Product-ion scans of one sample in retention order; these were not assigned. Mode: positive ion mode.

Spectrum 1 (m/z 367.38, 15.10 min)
135.0026 (190)
177.0563 (116)
195.0615 (231)
201.1738 (71)
219.0966 (45)
247.1491 (118)
265.2568 (69)
269.2143 (40)
283.1184 (101)
304.0217 (43)
329.3583 (88)
331.1872 (379)
349.1416 (999)

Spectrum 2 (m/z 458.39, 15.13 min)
170.0626 (263)
188.0240 (128)
241.0876 (93)
303.9315 (328)
321.0635 (249)
358.3728 (88)
362.1707 (112)
376.2762 (999)
378.0841 (128)
400.2621 (119)
426.3996 (811)
440.1627 (666)
442.1369 (652)
442.7876 (199)

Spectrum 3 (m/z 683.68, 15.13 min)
261.8353 (159)
341.1060 (223)
368.9993 (378)
423.0377 (633)
424.2151 (90)
440.9688 (112)
492.2551 (120)
516.1216 (258)
518.1385 (219)
522.2006 (539)
540.0459 (999)
558.1793 (98)
665.3272 (687)
666.3778 (201)

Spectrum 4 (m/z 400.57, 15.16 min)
114.0878 (85)
138.0496 (97)
170.1300 (532)
187.9822 (658)
189.1088 (42)
205.0912 (267)
213.8891 (58)
240.9574 (217)
341.3822 (109)
368.3887 (845)
382.3595 (42)
384.3882 (999)
391.0030 (48)
391.6980 (66)

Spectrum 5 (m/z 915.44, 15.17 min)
303.9865 (359)
320.9965 (453)
489.9147 (106)
675.0753 (700)
883.2904 (999)
884.3534 (60)

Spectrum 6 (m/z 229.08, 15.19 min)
107.9690 (161)
109.0833 (154)
145.0879 (116)
147.0579 (81)
151.0718 (538)
159.1567 (270)
169.0560 (146)
172.1836 (145)
173.2009 (523)
182.0526 (81)
183.1659 (173)
187.1530 (220)
211.1062 (999)
214.2255 (158)

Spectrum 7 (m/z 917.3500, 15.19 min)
303.9782 (127)
305.3056 (72)
306.0602 (352)
320.9859 (183)
322.1995 (126)
322.9988 (491)
492.1161 (105)
675.0116 (97)
676.0359 (273)
677.0544 (735)
883.7435 (62)
884.5566 (522)
885.3481 (999)

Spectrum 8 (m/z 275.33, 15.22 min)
119.0814 (80)
133.0264 (96)
157.0488 (80)
159.1171 (193)
161.0329 (76)
173.1581 (254)
175.0744 (99)
183.1612 (113)
187.0388 (79)
188.0921 (103)
201.1115 (75)
215.1741 (164)
239.2164 (412)
257.1497 (999)

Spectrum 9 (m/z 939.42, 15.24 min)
821.5991 (999)
822.5575 (795)
823.6118 (117)

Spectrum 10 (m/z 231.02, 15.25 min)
144.9876 (229)
146.9867 (255)
157.0212 (487)
161.1505 (247)
171.1795 (225)
174.8593 (492)
185.2131 (566)
187.1058 (597)
188.2248 (336)
188.9985 (481)
195.0985 (213)
199.2497 (329)
213.2590 (999)
217.2033 (184)

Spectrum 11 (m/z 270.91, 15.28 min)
91.1255 (311)
143.1493 (322)
144.9765 (556)
159.1314 (202)
201.1921 (436)
213.1179 (341)
229.1105 (310)
235.2057 (570)
241.9299 (601)
243.2297 (348)
253.0598 (999)
253.8803 (195)
255.8052 (718)
260.9217 (286)

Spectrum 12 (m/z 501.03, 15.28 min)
273.2086 (444)
288.0985 (114)
288.8264 (194)
421.2848 (47)
441.2030 (78)
462.9814 (47)
464.5488 (111)
466.4841 (46)
468.2250 (206)
469.1363 (331)
481.1657 (999)
482.2621 (123)
483.1935 (105)
485.2502 (74)

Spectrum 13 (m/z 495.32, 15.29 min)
283.9554 (352)
284.6945 (999)
301.7830 (596)
463.0939 (294)

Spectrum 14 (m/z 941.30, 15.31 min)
821.5895 (453)
822.5750 (999)
823.6068 (315)
824.5883 (85)

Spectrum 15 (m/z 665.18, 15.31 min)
262.0173 (77)
423.0103 (468)
441.2418 (119)
522.1178 (999)
540.0978 (104)
647.1916 (48)

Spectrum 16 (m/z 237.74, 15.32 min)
139.0798 (234)
154.1588 (220)
158.9061 (255)
166.9938 (242)
181.1694 (503)
193.0979 (184)
195.0158 (999)
196.1307 (290)
201.2153 (385)
209.2216 (612)
210.0052 (403)
219.1853 (575)
222.1262 (417)
223.1384 (331)

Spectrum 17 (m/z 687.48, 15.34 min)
281.2046 (46)
302.1693 (244)
303.1724 (44)
315.2206 (96)
401.2256 (64)
412.3846 (61)
426.3839 (76)
463.2571 (241)
464.2942 (78)
523.3250 (999)
524.3625 (316)
544.3179 (188)
545.2417 (71)
561.3766 (57)

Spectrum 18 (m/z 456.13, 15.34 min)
257.0099 (69)
271.8297 (56)
286.1776 (53)
351.3315 (57)
362.3196 (150)
371.0447 (49)
376.2010 (999)
396.4050 (199)
397.3095 (64)
420.2807 (107)
423.6961 (99)
424.4666 (226)
438.0471 (450)
439.4272 (61)

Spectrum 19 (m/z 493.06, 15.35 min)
281.1046 (177)
323.0983 (261)
333.1854 (999)
337.3663 (110)
353.2429 (164)
358.1857 (183)
365.1569 (125)
381.1813 (346)
395.1884 (178)
421.2635 (335)
433.2977 (106)
465.3376 (273)
474.2081 (458)
475.3436 (518)

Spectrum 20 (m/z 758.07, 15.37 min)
261.9298 (93)
423.0343 (318)
424.1591 (56)
441.1066 (71)
506.1078 (65)
590.1841 (49)
614.3722 (40)
615.1352 (72)
649.1660 (999)
712.4929 (51)
713.1104 (348)

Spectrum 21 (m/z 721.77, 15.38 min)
554.0195 (228)
578.4866 (182)
600.3306 (529)
640.9291 (620)
641.8579 (245)
657.5202 (812)
658.6412 (299)
661.4513 (309)
677.2153 (244)
678.5592 (194)
689.2870 (452)
690.1010 (221)
703.1465 (999)
704.2039 (401)

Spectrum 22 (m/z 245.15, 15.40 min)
133.0129 (264)
134.8796 (123)
155.1238 (93)
171.1908 (66)
175.1208 (60)
180.0826 (117)
191.1323 (151)
199.1797 (480)
199.9607 (97)
201.0044 (176)
204.1980 (65)
212.8322 (249)
217.0664 (360)
227.1797 (999)

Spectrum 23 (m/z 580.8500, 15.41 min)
206.0228 (171)
273.2445 (295)
352.2137 (231)
383.0651 (460)
402.3682 (159)
515.4414 (110)
523.0806 (999)
544.9559 (119)
548.1378 (836)
549.2767 (824)
562.2544 (355)
563.1586 (783)
564.6521 (124)
571.2013 (116)

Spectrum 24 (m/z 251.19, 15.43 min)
109.0522 (134)
123.0293 (87)
135.0985 (101)
148.9823 (87)
163.0419 (111)
177.2102 (152)
181.0537 (139)
195.1144 (227)
205.0794 (283)
209.2520 (174)
212.9294 (106)
215.0565 (301)
223.1600 (368)
233.1486 (999)

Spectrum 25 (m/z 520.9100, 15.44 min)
293.0446 (134)
405.1878 (149)
409.2218 (119)
420.2447 (95)
459.0108 (101)
460.8741 (149)
461.5384 (112)
485.1861 (140)
487.5086 (170)
488.2405 (721)
489.2665 (563)
502.2667 (999)
503.2954 (548)
506.2995 (96)

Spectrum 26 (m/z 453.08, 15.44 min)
241.0477 (192)
323.0888 (199)
333.2359 (199)
344.3607 (199)
371.1336 (215)
378.0762 (214)
381.2809 (297)
392.9091 (423)
393.8871 (369)
415.2532 (249)
420.7176 (999)
434.6671 (644)
435.4699 (996)
437.3133 (220)

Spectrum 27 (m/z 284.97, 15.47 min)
88.0185 (115)
161.0311 (110)
185.1842 (121)
201.1896 (103)
211.0671 (197)
222.9803 (133)
225.2083 (368)
227.2862 (132)
239.2496 (170)
241.1262 (159)
243.1925 (203)
253.2847 (184)
267.2234 (999)
270.9341 (99)

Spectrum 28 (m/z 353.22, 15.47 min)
148.9014 (126)
187.8741 (128)
209.2589 (147)
222.0464 (124)
245.2533 (130)
269.2469 (165)
273.2357 (205)
317.1541 (316)
321.2530 (570)
324.6754 (168)
326.0164 (148)
335.0350 (999)
336.2507 (173)
337.1660 (286)

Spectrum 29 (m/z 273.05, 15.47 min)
157.1199 (120)
159.1637 (141)
171.1004 (257)
185.1428 (183)
191.1093 (136)
197.1543 (129)
199.1697 (527)
203.1509 (215)
213.2296 (282)
215.0937 (221)
227.2389 (119)
231.2366 (119)
237.0911 (196)
255.0922 (999)

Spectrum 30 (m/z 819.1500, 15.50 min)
355.2364 (238)
423.1156 (405)
453.1711 (374)
566.2756 (881)
671.2869 (283)
672.1722 (288)
745.0276 (687)
746.3944 (330)
758.6036 (500)
759.2699 (448)
783.7477 (294)
786.3191 (248)
800.3903 (999)
801.3185 (394)

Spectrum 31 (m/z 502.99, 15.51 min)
273.1102 (999)
274.1796 (370)
275.1861 (107)
333.1733 (107)
386.1723 (86)
443.3048 (163)
467.1684 (98)
469.6623 (145)
470.3772 (296)
471.3556 (123)
482.1511 (580)
483.4507 (212)
484.3602 (241)
485.1692 (235)

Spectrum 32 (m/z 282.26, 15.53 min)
102.9806 (51)
104.9440 (999)
145.9826 (194)
204.1811 (47)
224.0719 (70)
250.1280 (613)
251.2268 (50)
254.2654 (73)

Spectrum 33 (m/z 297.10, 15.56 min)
195.0726 (46)
232.8878 (110)
251.1533 (40)
265.0031 (999)
268.9758 (95)
278.9904 (853)
286.2338 (49)

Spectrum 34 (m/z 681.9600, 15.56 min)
423.0844 (100)
538.2708 (107)
541.4004 (94)
599.3704 (241)
600.7441 (656)
601.3545 (999)
602.2492 (473)
632.0035 (91)
637.4109 (94)
645.9404 (116)
649.2871 (223)
664.1396 (371)
664.9872 (130)
665.9038 (107)

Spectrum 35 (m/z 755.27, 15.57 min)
234.0717 (42)
261.9940 (192)
423.0582 (999)
441.1157 (200)
494.0945 (57)
506.0603 (51)
524.3227 (49)
612.0790 (765)
630.0844 (117)
649.2809 (73)
727.3167 (60)
737.2678 (51)

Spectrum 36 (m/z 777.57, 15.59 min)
507.3574 (97)
613.3446 (307)
614.4491 (84)
634.3407 (65)
671.3751 (999)
672.4481 (358)
719.5320 (44)

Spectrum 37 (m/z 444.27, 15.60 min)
362.3591 (66)
394.2480 (412)
412.2787 (517)
426.1198 (999)

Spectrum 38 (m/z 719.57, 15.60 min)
302.3016 (94)
401.3090 (89)
412.2215 (42)
458.2260 (65)
463.2474 (126)
507.3840 (136)
555.3339 (825)
556.3645 (219)
576.2939 (309)
577.3517 (95)
581.4083 (53)
637.4613 (41)
671.3980 (999)
672.5200 (377)

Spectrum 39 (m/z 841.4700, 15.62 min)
662.3075 (117)
680.4530 (999)
681.4249 (159)

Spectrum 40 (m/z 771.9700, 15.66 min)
424.1227 (46)
554.7666 (170)
606.4003 (46)
608.4424 (117)
609.3848 (64)
697.5455 (403)
698.2477 (999)
724.4087 (106)
735.1389 (287)
736.3851 (152)
739.4578 (98)
740.4363 (43)
753.3607 (73)
754.5856 (40)

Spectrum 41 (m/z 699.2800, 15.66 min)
261.9766 (161)
262.9706 (97)
423.1010 (601)
424.0628 (852)
425.1013 (116)
441.0631 (112)
442.0705 (148)
507.2991 (76)
525.2189 (59)
554.0508 (260)
555.0875 (999)
556.1266 (273)
573.1355 (68)
650.1998 (68)

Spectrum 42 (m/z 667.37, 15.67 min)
263.0920 (105)
423.2238 (307)
424.1112 (491)
425.2243 (335)
441.0938 (73)
442.1115 (185)
443.2753 (93)
522.3625 (381)
523.2424 (994)
524.1796 (999)
541.2527 (136)
542.2031 (104)
648.2241 (75)
649.2559 (77)

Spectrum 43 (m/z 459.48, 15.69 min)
170.0733 (518)
188.0426 (209)
241.0494 (180)
304.0538 (145)
305.9862 (425)
320.9752 (134)
322.9736 (277)
399.2479 (143)
400.2504 (593)
400.8596 (363)
427.1534 (932)
440.4886 (150)
441.3488 (185)
443.3252 (999)

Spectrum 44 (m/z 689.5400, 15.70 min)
302.1381 (176)
303.1775 (129)
315.1779 (57)
316.2078 (75)
427.2510 (75)
463.2382 (113)
464.2135 (232)
523.3474 (348)
524.3956 (999)
525.3921 (273)
544.2727 (83)
545.2348 (199)
546.2623 (61)
562.4052 (60)

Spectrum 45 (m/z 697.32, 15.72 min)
234.1351 (51)
261.9983 (188)
423.0935 (999)
441.1136 (186)
506.1289 (74)
524.1704 (61)
554.0303 (898)
572.0464 (60)
649.1595 (53)
669.1335 (46)

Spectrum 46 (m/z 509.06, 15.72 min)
320.1323 (335)
373.3819 (218)
374.3088 (286)
390.7531 (283)
395.1872 (275)
396.3012 (820)
448.2448 (468)
464.5321 (264)
476.3000 (378)
477.4366 (425)
490.2473 (999)
491.3132 (400)
492.9972 (328)
499.9382 (256)

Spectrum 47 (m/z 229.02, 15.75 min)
105.0113 (194)
107.8975 (59)
130.0267 (54)
145.1595 (46)
151.0394 (999)
155.0035 (65)
159.0190 (66)
173.1542 (140)
183.1188 (59)
187.0908 (65)
197.0241 (70)
201.1438 (73)
211.0513 (272)
214.0988 (44)

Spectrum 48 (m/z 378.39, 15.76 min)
131.0648 (49)
171.1265 (53)
213.2676 (77)
247.2899 (53)
276.1735 (43)
278.0969 (49)
294.2273 (63)
328.2722 (163)
346.2515 (999)
347.3238 (86)
360.2524 (192)

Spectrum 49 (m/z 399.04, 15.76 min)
175.1898 (190)
197.1405 (133)
203.0719 (543)
231.2641 (126)
237.2440 (104)
250.0264 (145)
257.2600 (290)
339.3330 (999)
353.2967 (110)
368.3524 (103)
370.3671 (124)
371.2892 (107)
380.2104 (374)
381.3297 (247)

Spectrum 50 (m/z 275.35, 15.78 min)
133.0558 (107)
147.1126 (144)
159.0982 (218)
161.1680 (131)
173.0633 (566)
183.0736 (162)
187.1421 (106)
197.1212 (97)
201.0567 (108)
213.1792 (95)
215.1722 (212)
229.1570 (238)
239.2544 (661)
257.1625 (999)

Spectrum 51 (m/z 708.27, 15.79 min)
262.0715 (167)
286.2756 (50)
423.0860 (416)
441.1898 (44)
447.1556 (50)
506.3709 (48)
531.3726 (43)
547.2064 (48)
565.0944 (172)
627.0386 (257)
628.1558 (150)
649.1759 (999)
663.4843 (56)
680.3186 (88)

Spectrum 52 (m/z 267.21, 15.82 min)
109.1242 (129)
120.8764 (64)
147.1207 (57)
169.1090 (201)
190.1670 (70)
197.0868 (248)
210.9135 (440)
217.1752 (273)
229.2368 (103)
235.1928 (934)
239.2646 (467)
240.2182 (253)
249.1562 (999)
250.1533 (321)

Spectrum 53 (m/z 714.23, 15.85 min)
261.7683 (95)
423.0588 (308)
424.0137 (169)
631.1831 (102)
649.1858 (999)
650.1109 (710)
654.1989 (92)
670.3749 (89)
676.9985 (227)
678.2121 (474)
681.4931 (165)
682.3002 (161)
695.4791 (193)
696.2404 (532)

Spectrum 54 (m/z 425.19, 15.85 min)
142.9451 (45)
181.1254 (74)
217.1292 (168)
226.9892 (247)
235.0176 (206)
269.0881 (371)
287.1206 (124)
297.0065 (645)
324.9406 (83)
389.3708 (114)
407.1754 (999)

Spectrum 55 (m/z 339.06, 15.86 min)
172.1277 (112)
209.2150 (46)
241.2248 (41)
257.2722 (59)
274.7486 (43)
289.1783 (73)
294.9425 (67)
303.2675 (123)
306.8056 (965)
309.3489 (113)
310.2800 (93)
320.3894 (241)
321.0516 (999)
330.0996 (63)

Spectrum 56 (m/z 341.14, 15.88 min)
162.0914 (73)
173.0343 (53)
192.0604 (168)
195.1662 (76)
240.8935 (41)
308.8114 (999)
322.7327 (913)

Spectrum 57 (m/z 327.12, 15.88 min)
171.0695 (341)
208.0313 (287)
213.8448 (266)
215.1558 (261)
233.1527 (472)
245.2811 (261)
250.9836 (999)
263.1518 (412)
267.2718 (505)
269.1475 (278)
288.9069 (371)
291.2154 (281)
309.2588 (616)
318.8229 (331)

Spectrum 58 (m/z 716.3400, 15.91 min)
261.9697 (189)
368.3045 (451)
423.0182 (180)
575.2869 (145)
595.1387 (120)
623.1364 (324)
653.3075 (190)
653.9810 (104)
665.1733 (146)
680.3953 (252)
687.3312 (135)
688.3593 (96)
697.3406 (314)
698.4402 (999)

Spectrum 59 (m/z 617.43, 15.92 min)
275.0822 (173)
361.6797 (370)
373.6655 (230)
377.2825 (170)
428.3534 (154)
437.2256 (284)
455.1257 (275)
475.7740 (384)
505.5702 (208)
509.6959 (155)
573.4867 (323)
585.1069 (216)
599.1825 (999)
600.2759 (484)

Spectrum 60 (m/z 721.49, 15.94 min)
302.2865 (89)
463.2695 (60)
464.2867 (102)
507.4221 (61)
508.4017 (102)
555.4619 (268)
556.4103 (739)
557.3883 (236)
576.3217 (81)
577.3715 (298)
578.3984 (91)
671.7041 (282)
672.4796 (999)
673.4319 (232)

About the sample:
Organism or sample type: Hyalidium penicilliforme
Mass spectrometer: LTQ Advantage Max spectrometer
Study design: Cyanobacterial strains identified as Hyalidium penicilliforme were profiled by mass spectrometry, apparently for molecular networking.
Method: LTQ Advantage Max
Study: Cyanobacteria, Hyalidium penicilliforme
